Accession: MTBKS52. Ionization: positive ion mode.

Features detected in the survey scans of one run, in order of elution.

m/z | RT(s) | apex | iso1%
672.643 | 907 | 1.7e1 | -
492.457 | 907 | 1.6e1 | -
504.455 | 907 | 1.6e1 | -
541.196 | 908 | 5.3e1 | -
574.527 | 908 | 3.1e1 | -
568.578 | 908 | 3.0e1 | -
117.963 | 908 | 3.0e1 | -
554.440 | 908 | 2.7e1 | -
600.546 | 908 | 2.6e1 | -
688.682 | 908 | 2.0e1 | -
468.452 | 908 | 2.0e1 | -
539.532 | 908 | 1.7e1 | -
314.279 | 908 | 1.5e1 | -
564.543 | 908 | 3.5e1 | -
114.015 | 908 | 3.0e1 | -
592.569 | 908 | 2.7e1 | -
286.909 | 908 | 2.4e1 | -
167.990 | 908 | 1.8e1 | -
525.510 | 908 | 1.6e1 | -
102.092 | 908 | 1.6e1 | -
470.468 | 908 | 1.4e1 | -
510.497 | 909 | 3.1e1 | -
576.544 | 909 | 3.0e1 | -
614.560 | 909 | 2.3e1 | -
498.502 | 909 | 2.2e1 | -
553.562 | 909 | 1.6e1 | -
207.017 | 909 | 1.5e1 | -
649.647 | 909 | 1.5e1 | -
454.793 | 909 | 1.4e1 | -
102.507 | 909 | 1.2e1 | -
136.021 | 909 | 1.0e1 | -
606.595 | 909 | 4.2e1 | -
554.426 | 909 | 3.2e1 | -
593.578 | 909 | 2.1e1 | -
558.501 | 909 | 1.8e1 | -
655.595 | 909 | 1.4e1 | -
112.266 | 909 | 1.1e1 | -
594.601 | 910 | 4.2e1 | -
634.617 | 910 | 3.2e1 | -
496.490 | 910 | 3.2e1 | -
702.683 | 910 | 1.6e1 | -
291.890 | 910 | 1.4e1 | -
566.558 | 910 | 3.7e1 | -
534.494 | 910 | 3.1e1 | -
664.658 | 910 | 2.5e1 | -
975.541 | 910 | 2.1e1 | -
556.582 | 910 | 1.7e1 | -
111.698 | 910 | 1.3e1 | -
468.455 | 910 | 1.3e1 | -
449.260 | 910 | 1.1e1 | -
182.967 | 911 | 4.9e1 | -
622.626 | 911 | 3.6e1 | -
223.989 | 911 | 3.2e1 | -
632.610 | 911 | 3.1e1 | -
110.018 | 911 | 2.5e1 | -
113.966 | 911 | 1.8e1 | -
663.668 | 911 | 1.7e1 | -
547.499 | 911 | 1.7e1 | -
183.968 | 911 | 1.2e1 | -
101.009 | 911 | 4.3e1 | -
100.960 | 911 | 3.0e1 | -
124.966 | 911 | 1.6e1 | -
516.470 | 911 | 1.1e1 | -
496.481 | 912 | 3.0e1 | 43
529.251 | 912 | 2.5e1 | -
532.487 | 912 | 2.2e1 | -
691.467 | 912 | 1.9e1 | -
587.527 | 912 | 1.2e1 | -
224.990 | 912 | 1.1e1 | -
165.993 | 912 | 5.4e1 | -
606.584 | 912 | 3.6e1 | -
581.587 | 912 | 1.9e1 | -
314.275 | 912 | 1.8e1 | -
185.988 | 912 | 1.7e1 | -
600.422 | 912 | 1.7e1 | -
544.481 | 912 | 1.2e1 | -
182.193 | 912 | 1.2e1 | -
465.254 | 913 | 3.5e1 | -
413.282 | 913 | 2.1e1 | -
101.966 | 913 | 2.0e1 | -
617.419 | 913 | 1.6e1 | -
273.166 | 913 | 1.3e1 | -
182.963 | 913 | 5.3e1 | -
515.355 | 913 | 5.1e1 | -
576.552 | 913 | 4.0e1 | -
539.192 | 913 | 2.9e1 | -
646.622 | 913 | 2.8e1 | -
508.264 | 913 | 2.6e1 | -
579.555 | 913 | 2.5e1 | -
615.564 | 913 | 2.0e1 | -
658.617 | 913 | 1.8e1 | -
456.449 | 913 | 1.2e1 | -
596.613 | 914 | 3.5e1 | -
650.652 | 914 | 3.4e1 | -
662.649 | 914 | 3.2e1 | -
546.491 | 914 | 2.2e1 | -
563.531 | 914 | 2.1e1 | -
623.642 | 914 | 1.7e1 | -
654.604 | 914 | 1.7e1 | -
530.484 | 914 | 1.3e1 | -
677.683 | 914 | 1.2e1 | -
610.610 | 914 | 3.2e1 | -
637.634 | 914 | 2.3e1 | -
621.626 | 914 | 1.9e1 | -
472.500 | 914 | 9.6e0 | -
540.543 | 915 | 3.6e1 | -
512.514 | 915 | 2.9e1 | -
100.956 | 915 | 2.6e1 | -
510.399 | 915 | 2.5e1 | -
927.245 | 915 | 1.9e1 | 63
586.536 | 915 | 1.9e1 | -
642.601 | 915 | 1.7e1 | -
569.586 | 915 | 1.2e1 | -
673.649 | 915 | 1.2e1 | -
510.496 | 915 | 4.3e1 | -
534.503 | 915 | 3.1e1 | -
621.607 | 915 | 2.4e1 | -
525.514 | 915 | 2.2e1 | -
256.917 | 915 | 2.0e1 | -
603.556 | 915 | 1.4e1 | -
648.642 | 916 | 3.5e1 | -
644.610 | 916 | 2.9e1 | -
156.994 | 916 | 2.3e1 | -
678.686 | 916 | 2.2e1 | -
125.974 | 916 | 1.6e1 | -
542.577 | 916 | 1.6e1 | -
302.982 | 916 | 1.1e1 | -
513.511 | 916 | 1.1e1 | -
142.991 | 916 | 5.0e1 | -
548.517 | 916 | 4.1e1 | -
662.662 | 916 | 3.0e1 | -
607.594 | 916 | 2.8e1 | -
518.463 | 916 | 2.6e1 | -
506.471 | 916 | 2.2e1 | -
581.577 | 916 | 2.2e1 | -
686.642 | 916 | 1.9e1 | -
628.581 | 916 | 1.7e1 | -
137.968 | 916 | 1.6e1 | -
647.422 | 916 | 1.2e1 | -
471.329 | 917 | 5.8e1 | -
524.515 | 917 | 4.6e1 | -
594.596 | 917 | 4.3e1 | -
688.669 | 917 | 2.6e1 | -
614.560 | 917 | 2.6e1 | -
572.521 | 917 | 2.6e1 | -
494.811 | 917 | 1.9e1 | -
511.507 | 917 | 1.9e1 | -
453.781 | 917 | 5.0e1 | -
223.990 | 917 | 4.5e1 | -
636.640 | 917 | 3.5e1 | -
646.631 | 917 | 3.0e1 | -
611.624 | 917 | 2.2e1 | -
659.636 | 917 | 1.7e1 | -
101.507 | 918 | 4.4e1 | -
245.881 | 918 | 3.9e1 | -
648.649 | 918 | 3.4e1 | -
520.486 | 918 | 2.8e1 | 46
553.549 | 918 | 2.6e1 | -
551.534 | 918 | 1.8e1 | -
273.166 | 918 | 1.7e1 | -
504.453 | 918 | 1.5e1 | -
589.244 | 918 | 3.6e1 | 56
635.628 | 918 | 2.6e1 | -
539.197 | 918 | 2.3e1 | 87
244.885 | 918 | 1.7e1 | -
720.731 | 918 | 1.5e1 | -
185.987 | 918 | 1.3e1 | -
538.530 | 919 | 5.6e1 | 36
590.568 | 919 | 3.5e1 | -
600.565 | 919 | 2.9e1 | -
638.650 | 919 | 2.9e1 | -
494.471 | 919 | 2.2e1 | -
603.578 | 919 | 2.1e1 | -
537.521 | 919 | 2.1e1 | -
523.506 | 919 | 2.0e1 | -
692.694 | 919 | 1.8e1 | -
468.461 | 919 | 1.7e1 | -
111.907 | 919 | 1.5e1 | -
648.635 | 919 | 3.6e1 | -
632.609 | 919 | 3.6e1 | -
146.982 | 919 | 3.2e1 | -
422.352 | 919 | 2.1e1 | -
645.613 | 919 | 2.0e1 | -
694.701 | 919 | 1.6e1 | -
716.711 | 919 | 9.1e0 | -
646.620 | 920 | 3.8e1 | -
568.575 | 920 | 3.8e1 | -
506.461 | 920 | 2.8e1 | -
559.129 | 920 | 5.4e1 | 57
610.626 | 920 | 3.8e1 | -
676.670 | 920 | 3.1e1 | -
158.964 | 920 | 1.8e1 | -
183.963 | 920 | 1.0e1 | -
573.513 | 920 | 1.0e1 | -
564.540 | 921 | 5.3e1 | -
554.556 | 921 | 3.5e1 | -
223.993 | 921 | 3.3e1 | -
582.590 | 921 | 3.0e1 | -
450.380 | 921 | 2.6e1 | -
678.677 | 921 | 2.2e1 | -
